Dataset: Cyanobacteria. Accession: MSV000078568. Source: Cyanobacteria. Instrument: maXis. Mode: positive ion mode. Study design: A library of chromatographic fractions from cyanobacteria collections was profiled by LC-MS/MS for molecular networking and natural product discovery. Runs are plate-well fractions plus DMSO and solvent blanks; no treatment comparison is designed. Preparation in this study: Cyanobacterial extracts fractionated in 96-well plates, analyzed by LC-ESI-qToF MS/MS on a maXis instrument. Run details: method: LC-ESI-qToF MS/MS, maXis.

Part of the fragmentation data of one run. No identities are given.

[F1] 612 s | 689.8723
above 10% of base peak:
687.9460 687.4779 686.4534 659.8112 591.4001 591.3179 557.8721 519.3613 493.2471 482.2322 478.0211 451.2809 447.9230 420.7804 362.9200 329.3402 322.9736 321.2469 309.1682 260.9251 243.9438 242.9226 226.9488 217.1516 216.9230 215.1480 145.0985 131.0736

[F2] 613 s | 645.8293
above 10% of base peak:
643.5480 643.4694 642.3474 582.4341 560.0251 534.0345 473.1176 473.0873 472.1228 447.9263 447.8968 430.9076 429.2944 427.3139 394.7066 379.2872 373.2016 371.1636 359.2561 337.1405 265.9554 250.9849 226.9506 215.1885 181.9543 162.9444 151.1170 135.0064

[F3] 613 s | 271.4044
above 10% of base peak:
247.2257 230.2195 229.2160
below 10%:
265.2324 248.2275 231.2184 230.2936 229.1598 209.1868 207.1790 193.2064 191.1785 190.1628 173.1537 168.1560 165.1690 163.1477 159.1448 153.1291 139.1172 133.0984 131.1143 125.0963 117.0885

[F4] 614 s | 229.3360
above 10% of base peak:
209.9996 209.1886 196.1076 191.1766 189.0812 188.1720 167.1465 163.1421 159.1392 158.9627 153.1282 151.1459 149.1329 144.0986 141.1264 139.1134 135.9446 135.1177 131.1024 123.1214 121.1015 117.0910 111.1166 107.0843 104.0854 103.0758 101.0617 95.0836

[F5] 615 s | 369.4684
above 10% of base peak:
367.2766 367.2311 360.4460 331.2279 324.3215 305.2643 303.1580 301.2074 300.9623 283.2591 252.8739 248.0096 237.1527 232.9679 227.1231 207.1695 190.0015 186.8962 143.0878 141.0036 134.9998 115.1145

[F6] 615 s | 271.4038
above 10% of base peak:
247.2271 230.2210 229.2167
below 10%:
248.2276 247.2770 231.2191 225.1903 198.1943 191.1825 189.1648 187.1683 168.1513 163.1481 157.1413 153.8616 135.0038 121.0988 104.0793 103.0872 103.0731 97.0987

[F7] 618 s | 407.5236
above 10% of base peak:
405.2951 405.1646 369.1638 367.1629 349.1545 347.2910 345.1936 341.2057 340.1739 337.1387 321.2430 294.1852 293.2033 279.1630 269.2113 265.2307 257.0552 200.0927 189.1227 181.9660 179.0685 172.1169 159.1105 151.1227 127.1520 121.0006 116.0688 106.0721

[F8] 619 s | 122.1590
above 10% of base peak:
120.0773 108.0741 107.0716 106.0653 103.9523

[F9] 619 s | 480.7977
above 10% of base peak:
464.3295 441.2990 440.2776 414.2738 413.2719 410.2384 407.3141 382.2555 375.2668 343.2670 343.2191 321.2361 242.2917 230.0506 228.2256 206.1577 184.8896 171.0433

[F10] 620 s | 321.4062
above 10% of base peak:
319.2610 279.1960
below 10%:
319.3092 319.1411 305.1720 301.0812 299.6744 298.0339 284.2948 280.1915 272.9001 261.2127 259.0726 254.1740 252.8800 222.2841 202.1047 184.8929 137.1332 136.1031 107.9628

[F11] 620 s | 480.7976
above 10% of base peak:
478.2327 477.3543 465.3726 465.3383 441.2956 439.2854 417.2643 413.2790 413.2264 411.1220 410.1504 396.2647 387.2003 385.1712 358.1512 343.1201 322.1608 311.1931 257.3110 256.2940 242.2925 228.2650 187.0468 182.1409 145.1017 133.0841

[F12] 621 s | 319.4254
above 10% of base peak:
317.2090 317.1737 317.1216 315.3516 299.2199 283.7663 280.1984 279.2238 279.1887 254.2468 252.8763 227.1901 226.1867 225.1824 217.0444 216.8363 208.1748 188.1230 184.8817 181.9530 175.1451 165.1652 151.0667 150.9812 135.8548 123.1175 80.8818
